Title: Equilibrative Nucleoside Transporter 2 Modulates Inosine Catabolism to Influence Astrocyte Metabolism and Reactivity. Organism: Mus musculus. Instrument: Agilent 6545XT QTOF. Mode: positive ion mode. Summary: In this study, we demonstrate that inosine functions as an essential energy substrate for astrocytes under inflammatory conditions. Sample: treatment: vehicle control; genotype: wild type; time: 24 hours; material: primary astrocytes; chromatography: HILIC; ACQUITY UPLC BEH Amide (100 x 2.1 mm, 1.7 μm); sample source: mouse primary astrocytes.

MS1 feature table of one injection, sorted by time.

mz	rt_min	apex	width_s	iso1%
137.097	8.25	3.7e2	8	-
128.070	8.29	3.5e2	4	-
315.239	8.29	4.3e2	11	-
153.091	8.30	2.9e2	6	-
121.064	8.31	3.3e2	7	-
137.097	8.33	2.9e2	5	-
122.096	8.35	3.7e2	4	-
129.101	8.37	2.8e2	7	-
84.045	8.37	2.8e2	4	-
105.954	8.38	3.5e2	19	-
202.105	8.38	2.5e2	3	-
139.075	8.40	3.5e2	34	-
100.075	8.43	3.2e2	13	-
153.091	8.43	3.0e2	8	-
55.054	8.44	2.7e2	8	-
425.361	8.44	2.3e2	4	-
245.196	8.45	6.1e2	20	-
827.102	8.45	3.0e2	5	-
109.064	8.47	4.1e2	5	-
165.054	8.49	2.9e2	3	-
826.935	8.50	6.3e2	11	-
128.070	8.52	3.3e2	3	-
122.096	8.52	3.0e2	6	-
225.131	8.53	6.6e2	239	-
709.016	8.53	3.4e2	11	-
156.961	8.54	3.3e2	18	-
159.168	8.54	3.0e2	11	-
123.055	8.54	2.6e2	5	-
992.119	8.56	6.4e2	45	-
991.818	8.57	4.2e2	17	-
155.069	8.57	3.1e2	4	-
992.018	8.58	6.8e2	37	-
251.981	8.58	2.7e2	7	-
109.064	8.59	4.1e2	16	-
194.117	8.60	9.1e2	253	-
902.108	8.60	6.2e2	10	-
763.402	8.60	4.5e2	15	-
116.071	8.60	3.6e2	24	-
84.045	8.60	3.5e2	12	-
902.201	8.63	5.4e2	20	-
79.054	8.63	3.7e2	7	-
826.765	8.63	3.6e2	4	-
128.070	8.64	3.1e2	4	-
391.284	8.64	2.3e2	3	-
111.044	8.64	3.4e2	3	-
709.085	8.64	3.1e2	2	-
113.108	8.65	5.7e2	28	-
902.018	8.66	6.2e2	33	-
152.070	8.66	3.8e2	8	-
827.101	8.66	3.7e2	8	-
110.096	8.66	3.2e2	4	-
992.319	8.67	4.8e2	33	-
708.945	8.69	7.9e2	10	-
421.328	8.69	3.4e2	31	-
155.069	8.69	3.3e2	14	-
991.918	8.69	6.2e2	16	-
901.836	8.69	5.5e2	42	-
763.247	8.69	5.4e2	14	-
827.017	8.69	4.4e2	13	-
902.289	8.70	3.0e2	4	-
763.324	8.72	5.5e2	21	-
826.850	8.72	5.3e2	28	-
55.054	8.72	3.0e2	7	-
320.873	8.72	2.5e2	6	-
125.071	8.74	3.3e2	11	-
661.747	8.74	3.6e2	14	-
105.953	8.76	2.6e2	5	-
251.981	8.78	3.5e2	7	-
111.080	8.79	5.7e2	33	-
827.102	8.79	3.9e2	3	-
79.054	8.79	2.7e2	6	-
413.264	8.79	2.8e2	7	-
165.054	8.80	3.2e2	7	-
994.215	8.81	3.0e2	3	-
153.091	8.84	3.1e2	17	-
124.077	8.84	2.8e2	4	-
188.175	8.85	9.2e2	24	-
763.323	8.85	4.9e2	5	-
709.091	8.85	3.9e2	4	-
116.070	8.85	2.9e2	2	-
992.419	8.86	4.0e2	4	-
174.160	8.86	3.4e2	11	-
763.401	8.87	4.7e2	9	-
826.681	8.89	3.8e2	5	-
992.221	8.89	6.0e2	5	-
707.261	8.89	5.3e2	20	-
826.934	8.89	4.5e2	12	-
223.044	8.89	2.6e2	7	-
86.060	8.90	9.9e2	124	-
902.200	8.90	4.9e2	12	-
152.070	8.90	3.3e2	6	-
901.928	8.92	6.2e2	34	-
130.159	8.94	3.7e2	6	-
107.086	8.94	2.8e2	4	-
263.145	8.94	9.1e2	22	-
827.017	8.95	4.5e2	6	-
96.080	8.96	4.3e2	49	-
826.767	8.97	4.3e2	18	-
511.198	8.98	5.0e2	12	-
128.070	8.98	3.4e2	16	-
275.207	8.99	9.3e2	10	-
100.075	8.99	3.3e2	18	-
902.293	8.99	3.2e2	4	-
902.111	9.00	4.9e2	25	-
401.150	9.00	2.9e2	9	-
155.069	9.01	3.4e2	7	-
198.196	9.02	4.6e2	39	-
826.850	9.02	4.4e2	3	-
708.942	9.02	3.6e2	5	-
400.648	9.03	7.4e2	12	-
130.159	9.03	3.4e2	7	-
137.097	9.04	3.9e2	10	-
125.071	9.04	2.5e2	4	-
109.064	9.05	4.1e2	10	-
79.054	9.09	3.7e2	8	-
153.091	9.10	4.0e2	15	-
128.070	9.10	3.8e2	4	-
155.069	9.12	3.6e2	9	-
337.141	9.12	2.5e2	4	-
159.168	9.13	3.4e2	13	-
375.097	9.14	3.7e2	56	-
109.064	9.14	3.0e2	3	-
55.054	9.14	2.9e2	14	-
152.070	9.14	2.8e2	5	-
129.101	9.15	3.3e2	4	-
112.076	9.15	2.9e2	5	-
122.096	9.17	3.1e2	6	-
110.096	9.18	3.5e2	39	-
399.346	9.23	4.0e2	13	-
252.663	9.24	3.3e2	5	-
55.054	9.27	3.5e2	4	-
430.160	9.27	2.8e2	3	-
252.162	9.28	1.1e3	8	-
79.054	9.28	3.8e2	19	-
137.096	9.28	3.5e2	14	-
125.071	9.29	3.2e2	3	-
152.070	9.29	2.4e2	3	-
250.986	9.29	3.4e2	8	-
127.074	9.29	3.3e2	11	-
421.327	9.29	3.2e2	5	-
153.091	9.33	3.0e2	4	-
901.928	9.33	2.9e2	7	-
128.070	9.35	4.6e2	21	-
84.045	9.36	3.0e2	3	-
112.076	9.36	2.7e2	3	-
55.054	9.39	2.9e2	4	-
125.071	9.39	2.9e2	4	-
182.081	9.41	3.2e2	4	-
430.159	9.41	3.0e2	5	-
421.328	9.42	2.6e2	5	-
156.961	9.43	4.3e2	56	-
411.672	9.43	4.0e2	12	-
155.069	9.43	3.4e2	8	-
110.096	9.44	3.2e2	5	-
122.096	9.44	3.1e2	4	-
153.091	9.44	3.0e2	4	-
413.264	9.45	2.9e2	5	-
111.080	9.46	5.6e2	11	-
250.987	9.47	2.9e2	12	-
78.984	9.48	1.1e3	182	-
165.054	9.48	3.0e2	7	-
330.231	9.50	1.2e3	45	-
137.096	9.50	3.5e2	3	-
159.168	9.52	3.0e2	4	-
223.044	9.53	3.3e2	9	-
107.086	9.58	3.2e2	4	-
137.097	9.58	3.2e2	2	-
139.075	9.59	3.8e2	35	-
130.159	9.59	3.6e2	14	-
96.080	9.59	3.6e2	23	-
413.264	9.59	2.6e2	8	-
84.045	9.60	3.3e2	8	-
222.112	9.63	7.6e2	247	-
182.081	9.63	2.9e2	3	-
205.034	9.64	5.1e2	185	-
109.064	9.65	4.3e2	15	-
160.901	9.66	4.3e2	107	-
107.086	9.66	3.3e2	9	-
122.096	9.68	2.9e2	10	-
430.159	9.68	2.6e2	2	-
79.054	9.68	4.0e2	26	-
155.069	9.70	3.7e2	19	-
153.091	9.70	2.6e2	3	-
152.070	9.71	2.9e2	3	-
137.096	9.72	3.0e2	11	-
125.071	9.74	2.7e2	4	-
281.048	9.75	7.3e2	151	-
110.096	9.75	2.9e2	7	-
198.196	9.77	3.5e2	10	-
375.097	9.77	3.3e2	28	-
128.070	9.78	3.4e2	10	-
109.064	9.82	3.7e2	7	-
84.045	9.82	3.2e2	14	-
96.080	9.83	3.6e2	6	-
111.080	9.84	5.2e2	3	-
152.070	9.84	2.9e2	10	-
112.076	9.84	2.6e2	4	-
138.951	9.86	3.8e2	24	-
116.071	9.86	3.1e2	3	-
82.065	9.87	3.6e2	20	-
